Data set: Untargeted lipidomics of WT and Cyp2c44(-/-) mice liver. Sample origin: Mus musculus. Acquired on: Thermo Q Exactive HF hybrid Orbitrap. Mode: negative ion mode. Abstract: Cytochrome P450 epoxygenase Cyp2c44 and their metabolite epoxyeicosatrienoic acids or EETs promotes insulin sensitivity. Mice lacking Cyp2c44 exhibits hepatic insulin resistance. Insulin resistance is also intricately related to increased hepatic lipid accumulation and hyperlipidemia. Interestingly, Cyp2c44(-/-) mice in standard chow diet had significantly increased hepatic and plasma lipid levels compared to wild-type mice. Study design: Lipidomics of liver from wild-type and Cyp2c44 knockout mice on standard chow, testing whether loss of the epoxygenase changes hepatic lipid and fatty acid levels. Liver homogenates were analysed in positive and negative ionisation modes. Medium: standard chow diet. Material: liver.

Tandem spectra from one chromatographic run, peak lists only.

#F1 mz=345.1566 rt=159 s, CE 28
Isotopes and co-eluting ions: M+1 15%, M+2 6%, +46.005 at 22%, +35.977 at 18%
strong (>30%): 57.035 59.014 68.995 87.008 97.066 112.986 116.929 300.954 345.159
medium (5-30%): 97.030

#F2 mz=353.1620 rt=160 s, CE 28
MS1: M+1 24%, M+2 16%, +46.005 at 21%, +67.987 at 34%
strong (>30%): 91.956 216.265 263.166 309.244
medium (5-30%): 92.983 94.127 335.117

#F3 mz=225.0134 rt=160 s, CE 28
strong (>30%): 68.995 112.986
medium (5-30%): 181.159
weak (<5%): 181.088 181.124 207.103 218.018

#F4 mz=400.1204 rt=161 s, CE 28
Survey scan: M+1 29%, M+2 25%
strong (>30%): 99.926 100.934 112.986 115.921 144.924 355.122
medium (5-30%): 61.988 116.929 216.166 356.126

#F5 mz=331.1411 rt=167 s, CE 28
strong (>30%): 59.014 87.009 99.046 112.986 215.125 300.956 331.138

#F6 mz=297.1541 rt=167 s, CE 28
strong (>30%): 297.154
medium (5-30%): 183.012
weak (<5%): 59.014 160.976 217.268 235.207 253.179 253.219 279.233

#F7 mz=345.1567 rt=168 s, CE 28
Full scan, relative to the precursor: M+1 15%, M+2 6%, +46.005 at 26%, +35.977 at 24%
strong (>30%): 59.014 87.009 112.986 345.155
medium (5-30%): 57.035 160.892 227.058

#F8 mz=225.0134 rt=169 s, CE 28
strong (>30%): 112.986
medium (5-30%): 68.995 214.005
weak (<5%): 87.009 137.097 181.123 181.160 207.102

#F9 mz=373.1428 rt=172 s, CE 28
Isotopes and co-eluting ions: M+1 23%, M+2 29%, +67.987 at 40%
strong (>30%): 57.035 59.014 61.988 68.995 87.009 112.986 162.069 217.268 300.961 373.145

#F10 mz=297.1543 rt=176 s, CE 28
strong (>30%): 297.154
weak (<5%): 59.014 87.009 159.989 160.975 183.012 190.113 253.217 279.232

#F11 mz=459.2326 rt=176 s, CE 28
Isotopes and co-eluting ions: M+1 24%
strong (>30%): 459.231
medium (5-30%): 61.988 112.986 191.108
weak (<5%): 51.026 68.995 78.959 100.934 215.851 374.301

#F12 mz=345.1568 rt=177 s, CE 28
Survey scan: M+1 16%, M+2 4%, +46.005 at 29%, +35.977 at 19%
strong (>30%): 59.014 87.009 112.986 345.156
medium (5-30%): 57.035 87.045 95.051 99.046 143.072

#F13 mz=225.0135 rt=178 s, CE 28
strong (>30%): 68.995 112.986
medium (5-30%): 213.832
weak (<5%): 87.009 137.098 163.113 181.124 181.159 207.103 213.855

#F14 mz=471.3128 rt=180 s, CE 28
strong (>30%): 471.312
medium (5-30%): 68.995 112.986 300.957
weak (<5%): 61.988 87.008 99.926 281.033 363.187

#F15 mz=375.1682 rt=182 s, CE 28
strong (>30%): 56.064 87.009 97.066 99.046 102.956 112.986 143.072 217.274 300.954 329.160

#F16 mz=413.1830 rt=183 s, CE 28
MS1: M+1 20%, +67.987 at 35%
strong (>30%): 55.963 57.035 59.014 68.995 72.993 99.046 111.081 112.986 243.887 300.954

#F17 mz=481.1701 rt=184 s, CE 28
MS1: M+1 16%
strong (>30%): 68.995 112.986
medium (5-30%): 61.988 100.934 272.031
weak (<5%): 52.026

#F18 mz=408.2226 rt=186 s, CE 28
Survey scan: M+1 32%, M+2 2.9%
strong (>30%): 408.222
medium (5-30%): 61.988 79.957
weak (<5%): 99.925 100.934 106.981 158.979 215.263 300.956 308.695

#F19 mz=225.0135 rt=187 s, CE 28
strong (>30%): 68.995 112.986
weak (<5%): 181.123

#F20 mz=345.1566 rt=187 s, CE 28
strong (>30%): 87.009 112.986 218.016 345.156
medium (5-30%): 57.035 97.066 143.072 280.983 299.152 299.189

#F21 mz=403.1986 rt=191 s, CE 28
strong (>30%): 59.014 68.995 99.046 112.986 122.979 140.840 300.948 300.987 357.192 403.197

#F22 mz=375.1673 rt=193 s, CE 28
strong (>30%): 59.014 61.988 87.009 97.029 112.986 113.062 217.259 300.964 329.161 375.168

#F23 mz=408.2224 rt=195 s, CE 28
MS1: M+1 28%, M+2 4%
strong (>30%): 408.222
medium (5-30%): 61.988 79.957
weak (<5%): 83.973 100.934 124.007 158.979 218.071 300.969 365.304

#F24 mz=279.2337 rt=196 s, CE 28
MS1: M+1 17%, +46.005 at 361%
strong (>30%): 279.233
weak (<5%): 217.134

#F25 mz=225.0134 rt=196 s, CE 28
strong (>30%): 68.995 112.986
medium (5-30%): 181.123
weak (<5%): 137.098 181.087

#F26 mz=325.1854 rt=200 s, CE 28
strong (>30%): 325.184
medium (5-30%): 281.249 307.229
weak (<5%): 168.989 197.028 216.268 263.237 279.233 281.218 300.968

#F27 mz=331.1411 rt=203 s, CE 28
strong (>30%): 57.035 59.014 87.009 99.045 112.986 160.990 217.269 227.772 300.951 331.139

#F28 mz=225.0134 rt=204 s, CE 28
strong (>30%): 68.995 112.986
weak (<5%): 87.009 137.098 163.113 181.124

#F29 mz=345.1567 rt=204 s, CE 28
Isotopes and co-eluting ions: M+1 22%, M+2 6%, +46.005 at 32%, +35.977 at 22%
strong (>30%): 59.014 87.009 112.986 345.155
medium (5-30%): 73.029 99.045 299.149 300.949

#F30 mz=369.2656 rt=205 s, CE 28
strong (>30%): 369.261
medium (5-30%): 59.014 87.009 99.926 112.986 311.224 323.259 333.246 351.251 351.295
